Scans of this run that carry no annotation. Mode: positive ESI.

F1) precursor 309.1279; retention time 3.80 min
84.963   0.129
127.115   0.149
127.151   0.173
147.117   0.134
157.104   0.129
207.143   0.158
211.171   0.248
218.178   0.134
241.079   0.124
242.100   0.139
264.066   0.183
273.057   0.119
289.071   0.163
293.209   0.153
298.017   0.139
307.120   0.139
307.183   0.124
309.129   1.000

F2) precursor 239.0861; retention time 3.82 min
99.070   0.047
100.052   0.197
105.036   0.260
109.106   0.197
166.047   0.173
172.993   0.157
193.079   0.157
213.101   0.173
213.142   0.189
215.018   0.157
217.073   0.157
221.138   0.276
227.095   0.213
239.087   1.000

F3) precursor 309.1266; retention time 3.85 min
89.063   0.287
99.044   0.262
129.087   0.229
162.002   0.254
188.967   0.221
210.054   0.246
213.046   0.229
215.144   0.262
226.100   0.271
245.068   0.229
257.068   0.254
266.086   0.262
273.188   0.205
275.066   0.262
286.921   0.303
290.094   0.287
307.117   0.279
309.131   1.000

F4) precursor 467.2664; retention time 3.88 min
103.075   0.570
134.109   0.289
146.063   0.273
177.090   0.250
178.117   0.266
185.892   0.297
239.092   0.594
239.178   0.258
251.130   0.242
251.159   0.344
276.060   0.258
294.230   0.242
310.129   0.281
355.100   0.273
368.891   0.297
403.430   0.258
458.861   0.289
467.271   1.000

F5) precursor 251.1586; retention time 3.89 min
109.096   0.051
123.011   0.063
151.105   0.079
156.990   0.032
158.927   0.035
193.126   0.065
205.190   0.051
209.154   0.042
211.103   0.123
213.046   0.053
216.944   0.051
233.125   0.046
233.152   0.046
234.958   0.093
249.144   0.056
251.162   1.000

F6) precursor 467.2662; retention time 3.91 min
139.047   0.339
139.113   0.339
193.115   0.286
211.137   0.375
235.068   0.330
237.109   0.303
239.086   0.411
241.131   0.322
249.112   0.322
251.112   0.312
267.172   0.322
303.126   0.330
307.141   0.295
333.172   0.268
335.098   0.322
387.243   0.277
465.248   0.669
467.271   1.000

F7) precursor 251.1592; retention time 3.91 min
157.099   0.113
169.122   0.058
175.026   0.078
177.132   0.055
177.872   0.032
209.950   0.078
210.092   0.090
214.910   0.038
215.018   0.078
230.105   0.133
231.909   0.078
232.802   0.035
232.927   0.064
233.152   0.055
234.945   0.058
241.084   0.116
251.161   1.000

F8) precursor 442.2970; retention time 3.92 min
103.078   0.323
125.093   0.153
131.109   0.201
133.084   0.164
147.102   0.270
161.060   0.190
162.030   0.196
168.104   0.153
181.125   0.138
188.067   0.164
237.124   0.148
342.974   0.185
381.119   0.164
383.241   0.159
400.232   0.180
402.055   0.164
440.249   0.164
442.298   1.000

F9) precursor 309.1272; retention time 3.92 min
83.025   0.143
97.096   0.130
141.119   0.116
147.044   0.094
147.109   0.103
193.002   0.196
209.122   0.143
219.090   0.080
223.103   0.103
229.028   0.112
229.921   0.112
232.082   0.174
240.989   0.130
245.066   0.138
264.917   0.116
281.118   0.071
291.163   0.085
309.130   1.000

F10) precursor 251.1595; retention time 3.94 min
123.075   0.199
130.060   0.079
137.098   0.205
139.120   0.146
153.020   0.185
153.126   0.159
162.070   0.179
166.093   0.232
181.082   0.139
184.064   0.225
232.067   0.093
233.155   0.099
234.951   0.119
243.051   0.205
251.160   1.000

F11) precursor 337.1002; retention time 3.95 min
109.065   0.537
176.076   0.659
183.111   0.610
235.126   0.634
244.950   1.000
247.171   0.634
249.113   0.512
275.074   0.463
277.182   0.854
279.155   0.708
291.113   0.610
291.157   0.683
296.921   0.878
303.120   0.512
319.190   0.610
319.788   0.512
335.176   0.781
335.222   0.610

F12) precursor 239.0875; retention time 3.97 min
106.037   0.259
137.172   0.259
163.075   0.517
172.993   0.155
202.025   0.259
239.088   1.000

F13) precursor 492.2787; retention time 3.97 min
173.982   0.222
213.115   0.370
247.099   0.250
255.003   0.250
257.135   0.222
295.225   0.222
297.093   0.222
304.147   0.222
323.091   0.259
330.655   0.315
337.096   0.333
345.887   0.315
377.180   0.241
389.159   0.259
454.126   0.296
475.306   0.241
490.273   0.342
492.277   1.000

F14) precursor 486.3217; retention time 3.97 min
103.074   0.340
147.102   0.177
183.092   0.170
235.078   0.235
239.098   0.222
257.068   0.170
277.886   0.373
286.116   0.190
305.141   0.203
337.194   0.190
351.174   0.170
359.089   0.196
381.100   0.170
387.244   0.170
412.157   0.222
448.254   0.203
484.266   0.203
486.327   1.000

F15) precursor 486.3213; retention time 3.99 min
174.000   0.250
177.027   0.260
185.116   0.260
226.145   0.356
248.205   0.269
261.109   0.423
273.103   0.260
289.125   0.250
327.116   0.289
338.373   0.385
385.146   0.279
407.066   0.346
409.219   0.269
435.100   0.308
470.188   0.308
471.290   0.260
484.331   0.308
486.324   1.000

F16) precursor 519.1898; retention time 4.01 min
107.089   0.117
127.077   0.114
172.103   0.081
191.070   0.093
201.111   0.084
223.094   0.102
250.069   0.099
283.141   0.084
336.156   0.096
395.897   0.084
400.164   0.093
463.286   0.114
475.203   0.111
498.461   0.096
499.458   0.108
503.118   0.087
517.297   0.129
519.194   1.000

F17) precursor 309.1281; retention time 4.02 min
105.035   0.218
109.062   0.133
149.097   0.117
151.112   0.117
167.060   0.165
173.129   0.101
189.011   0.165
195.971   0.117
227.155   0.106
228.992   0.144
236.144   0.144
251.068   0.170
273.188   0.154
275.163   0.149
300.152   0.176
307.146   0.165
307.178   0.112
309.130   1.000

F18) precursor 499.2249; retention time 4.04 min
100.084   0.084
101.024   0.073
136.018   0.092
198.095   0.073
214.009   0.098
261.078   0.215
261.110   1.000
262.112   0.656
282.107   0.089
306.011   0.075
325.141   0.078
343.133   0.123
351.114   0.075
358.142   0.087
365.003   0.098
431.977   0.095
457.177   0.092
479.312   0.073

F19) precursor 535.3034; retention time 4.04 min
151.070   0.121
176.082   0.161
207.103   0.130
221.073   0.152
227.128   0.125
229.089   0.134
241.041   0.125
261.105   0.138
273.145   0.174
290.063   0.183
313.085   0.125
345.191   0.125
347.177   0.121
408.155   0.125
455.025   0.138
514.668   0.138
533.280   0.130
535.311   1.000

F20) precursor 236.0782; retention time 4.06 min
111.043   0.057
113.053   0.060
155.070   0.376
155.139   0.069
159.042   0.060
161.071   0.075
167.007   0.060
172.050   0.066
173.080   0.082
181.066   0.103
185.019   0.135
192.075   0.068
203.024   0.069
210.869   0.059
214.086   0.270
221.033   0.092
229.078   0.117
236.080   1.000

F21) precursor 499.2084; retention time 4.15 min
124.051   0.511
143.108   0.702
177.093   0.660
191.139   0.511
211.094   0.638
223.094   0.575
247.090   0.511
271.094   0.511
281.175   0.511
296.088   0.617
305.064   0.702
349.162   0.511
364.243   0.532
374.689   0.681
437.263   0.660
450.250   0.511
462.721   0.660
497.215   1.000

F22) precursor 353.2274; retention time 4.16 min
181.058   0.196
207.054   0.113
207.143   0.196
209.105   0.165
239.098   0.144
239.122   0.180
251.075   0.155
251.128   0.108
271.109   0.134
273.071   0.129
291.109   0.108
292.194   0.165
307.113   0.119
333.165   0.108
333.205   0.108
351.207   0.150
351.252   0.170
353.227   1.000

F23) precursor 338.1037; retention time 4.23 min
87.043   0.646
170.111   0.188
188.027   0.333
225.106   0.709
254.872   0.479
258.907   0.417
261.145   0.584
278.281   0.479
280.114   0.604
280.868   0.271
295.126   0.458
297.883   0.604
301.129   0.479
307.102   0.375
309.133   0.438
318.134   0.646
319.186   1.000
336.182   0.521

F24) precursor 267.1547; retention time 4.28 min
109.102   0.235
170.936   0.161
173.035   0.188
209.129   0.181
225.140   0.181
240.115   0.221
249.110   0.181
249.167   0.174
250.155   0.121
253.099   0.228
254.120   0.161
267.158   1.000

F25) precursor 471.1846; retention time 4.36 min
99.045   0.281
169.125   0.331
211.109   0.256
230.061   0.223
253.070   0.256
263.067   0.248
264.089   0.256
294.107   0.289
301.091   0.215
314.808   0.215
334.079   0.331
375.226   0.240
378.826   0.273
415.426   0.231
437.213   0.372
452.222   0.248
454.250   0.231
471.190   1.000

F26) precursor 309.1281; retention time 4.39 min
99.082   0.088
99.116   0.127
125.096   0.080
137.093   0.085
145.037   0.096
147.124   0.088
177.059   0.077
189.117   0.096
193.071   0.077
236.132   0.085
245.046   0.083
249.112   0.091
275.196   0.124
276.053   0.080
296.910   0.094
299.900   0.102
307.185   0.110
309.131   1.000

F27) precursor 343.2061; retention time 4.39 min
105.028   0.138
125.097   0.155
160.023   0.241
184.126   0.259
219.058   0.224
221.117   0.284
245.146   0.190
247.083   0.241
251.103   0.181
257.052   0.233
285.069   0.190
289.060   0.181
297.164   0.276
297.845   0.284
318.094   0.224
325.144   0.172
341.265   0.216
343.210   1.000

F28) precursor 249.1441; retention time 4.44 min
76.026   0.044
97.068   0.237
115.017   0.193
119.082   0.207
125.064   0.252
167.106   0.244
184.077   0.126
185.903   0.104
208.958   0.163
232.930   0.148
233.964   0.207
240.908   0.237
249.144   1.000

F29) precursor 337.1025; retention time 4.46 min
189.046   0.142
197.040   0.117
201.023   0.113
249.081   0.121
250.135   0.097
273.092   0.081
279.095   0.138
290.206   0.130
301.181   0.121
306.133   0.101
308.230   0.093
318.155   0.089
321.160   0.093
321.227   0.150
321.899   0.125
325.837   0.194
335.177   0.235
337.103   1.000

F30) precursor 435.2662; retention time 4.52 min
172.106   0.188
181.052   0.333
181.077   0.239
226.114   0.205
245.137   0.239
249.062   0.248
263.138   0.248
274.134   0.265
285.109   0.282
323.154   0.205
336.079   0.171
340.166   0.179
343.111   0.171
367.118   0.214
377.090   0.291
407.190   0.265
433.231   0.308
435.272   1.000

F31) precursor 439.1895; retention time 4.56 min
161.096   0.115
183.116   0.124
192.145   0.139
211.056   0.148
219.043   0.115
251.188   0.129
265.131   0.153
275.075   0.139
297.165   0.120
305.158   0.124
309.131   0.234
310.139   0.163
345.096   0.187
361.137   0.153
391.196   0.110
397.174   0.115
410.202   0.163
439.192   1.000

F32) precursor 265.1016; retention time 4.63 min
169.086   0.111
185.141   0.121
213.130   0.126
221.049   0.091
247.193   0.116
248.117   0.121
256.133   0.146
265.105   1.000

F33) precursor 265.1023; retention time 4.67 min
123.068   0.114
139.070   0.125
149.126   0.057
159.115   0.068
163.071   0.083
212.918   0.087
217.114   0.106
219.055   0.091
227.101   0.095
233.066   0.106
240.229   0.099
242.063   0.087
245.074   0.121
247.095   0.091
265.103   1.000

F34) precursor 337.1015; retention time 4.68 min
109.104   0.202
136.001   0.116
151.095   0.141
173.121   0.141
175.016   0.141
194.088   0.141
204.170   0.091
216.053   0.167
232.079   0.177
235.099   0.131
263.083   0.081
291.153   0.101
301.094   0.121
303.189   0.111
335.149   0.111
335.183   0.106
335.219   0.424
337.105   1.000

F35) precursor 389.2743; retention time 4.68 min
133.086   0.208
134.995   0.167
139.047   0.361
201.052   0.201
230.045   0.229
231.176   0.285
239.986   0.181
240.234   1.000
241.239   0.222
264.127   0.243
282.161   0.181
326.104   0.194
329.236   0.201
369.063   0.194
371.715   0.236
372.206   0.201
387.243   0.174
389.272   0.299

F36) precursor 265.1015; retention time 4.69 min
135.079   0.131
189.120   0.117
199.111   0.103
207.143   0.079
219.076   0.112
220.165   0.159
228.887   0.098
238.187   0.089
243.074   0.103
248.943   0.131
249.091   0.084
265.105   1.000

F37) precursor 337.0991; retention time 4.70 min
99.988   0.126
180.089   0.145
189.090   0.169
195.124   0.139
224.130   0.139
233.143   0.139
234.132   0.151
263.073   0.145
265.125   0.229
272.235   0.139
295.143   0.157
299.907   0.133
300.898   0.193
301.205   0.133
318.052   0.139
335.184   0.163
335.222   0.235
337.103   1.000

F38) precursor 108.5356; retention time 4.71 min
77.989   0.830
86.005   0.638
87.004   1.000
88.023   0.809
96.010   0.702
97.027   0.724
98.896   0.170
99.948   0.468

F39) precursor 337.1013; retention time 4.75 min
85.107   0.134
130.067   0.134
146.029   0.269
151.073   0.179
158.092   0.149
158.929   0.149
174.979   0.202
182.089   0.224
211.059   0.112
237.165   0.202
263.115   0.239
274.906   0.224
296.173   0.164
321.203   0.127
327.148   0.202
333.944   0.104
335.206   0.209
337.101   1.000

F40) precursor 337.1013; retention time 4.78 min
99.040   0.132
105.073   0.132
151.041   0.105
158.997   0.132
171.112   0.184
175.055   0.216
203.059   0.189
207.143   0.153
249.034   0.105
255.213   0.116
276.324   0.137
293.861   0.153
299.259   0.137
301.105   0.126
307.116   0.142
320.115   0.195
335.226   0.126
337.104   1.000

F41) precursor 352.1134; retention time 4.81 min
107.050   0.595
137.100   1.000
167.035   0.595
175.079   0.865
183.103   0.919
227.058   0.757
235.141   0.757
240.229   0.757
246.073   0.649
247.083   0.973
263.076   0.865
266.098   0.676
289.013   0.973
312.134   0.757
315.120   0.919
315.171   0.703
320.161   0.838
342.160   0.865

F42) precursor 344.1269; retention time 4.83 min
113.060   0.067
127.070   0.060
145.013   0.067
155.069   0.178
156.073   0.139
176.968   0.081
181.048   0.067
201.075   0.058
203.065   0.072
213.093   0.090
236.079   0.081
240.232   0.139
241.178   0.074
251.082   0.218
273.014   0.069
273.064   0.072
302.139   0.065
344.132   1.000

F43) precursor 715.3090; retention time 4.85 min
140.066   0.273
159.083   0.195
160.099   0.203
174.072   0.234
201.089   0.242
225.119   0.195
319.084   0.211
338.146   0.227
411.208   0.195
452.295   0.219
457.221   0.180
493.911   0.250
507.758   0.211
508.113   0.180
671.308   0.203
672.367   0.203
712.849   0.242
715.315   1.000

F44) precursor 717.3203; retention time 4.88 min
143.106   0.757
170.121   0.946
213.142   0.784
239.098   0.973
240.233   1.000
283.173   0.703
333.169   0.730
360.210   0.757
382.189   0.703
393.069   1.000
410.771   0.730
493.309   0.919
525.286   0.892
559.322   0.730
597.357   0.810
699.414   0.865
712.858   0.810
715.408   0.838

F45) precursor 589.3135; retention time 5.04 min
157.087   0.138
163.058   0.159
175.092   0.184
183.138   0.142
213.112   0.234
227.124   0.515
245.138   0.205
323.187   0.146
383.203   0.222
384.206   0.188
397.221   0.184
401.215   1.000
415.228   0.310
553.299   0.297
571.314   0.435
572.312   0.209
586.306   0.146
587.290   0.239

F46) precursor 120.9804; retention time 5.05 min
82.014   0.288
84.958   0.459
102.971   1.000
120.983   0.315

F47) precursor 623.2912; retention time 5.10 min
155.106   0.725
187.105   0.725
209.094   0.675
213.098   0.725
236.098   0.675
250.908   0.650
251.129   0.750
305.092   0.850
325.159   0.825
349.180   0.775
399.702   1.000
410.198   0.725
411.974   0.800
435.198   0.775
495.079   0.750
534.712   0.800
540.014   0.875
588.406   0.850

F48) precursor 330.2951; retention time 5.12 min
83.085   0.846
125.058   0.410
149.051   0.692
155.104   0.744
188.915   1.000
221.201   0.615
247.137   0.846
267.166   0.615
277.348   0.513
281.129   0.333
283.032   0.744
293.036   0.410
294.234   0.462
303.096   0.590
309.137   0.282
311.190   0.666
312.944   0.846
313.092   0.795

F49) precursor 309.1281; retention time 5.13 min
99.078   0.049
133.084   0.044
155.025   0.053
168.076   0.055
178.123   0.057
189.098   0.053
193.099   0.051
205.113   0.048
227.043   0.072
242.913   0.049
246.070   0.055
247.084   0.067
263.081   0.117
274.148   0.049
275.197   0.053
298.138   0.051
306.988   0.081
309.131   1.000

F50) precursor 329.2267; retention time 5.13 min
138.126   0.060
165.092   0.060
171.097   0.065
183.071   0.084
218.087   0.078
235.081   0.070
238.114   0.068
243.040   0.097
258.088   0.086
263.064   0.076
269.070   0.065
269.096   0.063
270.130   0.097
273.110   0.070
294.282   0.076
312.255   0.084
319.172   0.102
329.230   1.000

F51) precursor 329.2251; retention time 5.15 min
77.005   0.131
86.013   0.169
101.056   0.089
113.058   0.156
123.079   0.101
143.115   0.122
172.028   0.143
209.039   0.093
228.041   0.118
245.072   0.127
265.281   0.101
274.022   0.101
293.107   0.093
302.174   0.139
312.078   0.097
327.209   0.122
327.249   0.093
329.230   1.000

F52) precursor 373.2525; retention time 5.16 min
127.115   0.050
149.133   0.050
153.092   0.053
159.076   0.095
179.185   0.050
202.906   0.060
253.872   0.065
277.083   0.067
301.178   0.067
328.941   0.060
331.673   0.057
333.875   0.053
337.172   0.067
353.866   0.053
355.260   0.203
356.129   0.052
357.208   0.052
373.256   1.000

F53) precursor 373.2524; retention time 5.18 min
88.047   0.061
95.070   0.051
95.089   0.049
115.085   0.094
135.088   0.051
150.071   0.052
159.076   0.121
239.073   0.065
268.261   0.225
269.266   0.103
289.162   0.061
295.170   0.068
304.876   0.054
331.078   0.072
355.262   0.082
364.668   0.059
371.322   0.075
373.255   1.000

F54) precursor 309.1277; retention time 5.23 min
95.089   0.103
107.085   0.132
153.023   0.081
180.038   0.098
191.114   0.085
207.137   0.090
208.964   0.103
226.102   0.111
249.135   0.094
278.145   0.120
291.194   0.132
292.187   0.085
293.243   0.094
294.859   0.128
299.152   0.081
301.101   0.043
309.130   1.000

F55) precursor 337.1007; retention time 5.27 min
159.028   0.531
196.091   0.490
211.100   0.939
222.105   0.714
224.934   0.429
229.156   0.551
238.129   0.469
245.069   0.408
245.134   0.612
258.901   0.551
275.200   0.551
277.180   0.490
296.123   0.673
323.144   0.347
323.205   0.469
335.062   0.449
335.194   0.408
335.223   1.000

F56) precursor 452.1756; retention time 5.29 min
155.027   0.182
155.071   0.209
163.025   0.209
169.107   0.196
223.142   0.203
227.098   0.209
240.238   0.223
251.081   0.392
261.078   0.189
337.103   0.203
347.136   0.196
374.211   0.257
389.068   0.216
399.304   0.250
408.659   0.209
430.865   0.189
442.215   0.236
452.181   1.000

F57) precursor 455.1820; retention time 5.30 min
190.127   0.526
201.077   0.439
231.040   0.596
242.239   0.526
252.086   0.544
273.063   1.000
291.079   0.526
323.101   0.544
359.198   0.649
361.118   0.544
369.113   0.561
371.147   0.509
387.224   0.474
414.192   0.474
419.278   0.509
431.171   0.509
453.177   0.474
453.325   0.526

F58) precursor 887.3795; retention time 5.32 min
186.134   0.048
273.192   0.048
295.167   0.057
330.923   0.052
365.251   0.052
449.271   0.054
491.215   0.054
602.406   0.059
603.149   0.052
614.065   0.054
659.477   0.054
671.153   0.069
673.316   0.052
741.388   0.050
758.463   0.052
884.727   0.052
885.212   0.054
887.389   1.000

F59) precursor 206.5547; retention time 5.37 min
105.012   0.184
105.034   1.000
106.031   0.184
160.957   0.123
160.996   0.123
162.007   0.190
179.004   0.240
180.004   0.112
181.171   0.078
186.041   0.129
195.046   0.156
197.011   0.140
198.014   0.045
198.252   0.145
204.028   0.246
204.056   0.173

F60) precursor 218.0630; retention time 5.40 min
93.002   0.058
98.973   0.078
105.004   0.081
105.034   1.000
105.060   0.110
160.992   0.159
179.000   0.428
186.131   0.078
195.043   0.171
195.239   0.038
197.013   0.217
198.006   0.090
199.010   0.078
204.058   0.087
215.023   0.543
216.004   0.058
216.026   0.243
216.063   0.092

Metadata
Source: Homo sapiens
Mass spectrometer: maXis
Run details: clinical group: healthy; time: Week 4; method: reverse phase C18, positive ESI, Maxis Impact II; material: skin swab, armpit
Data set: Lululemon clothes study
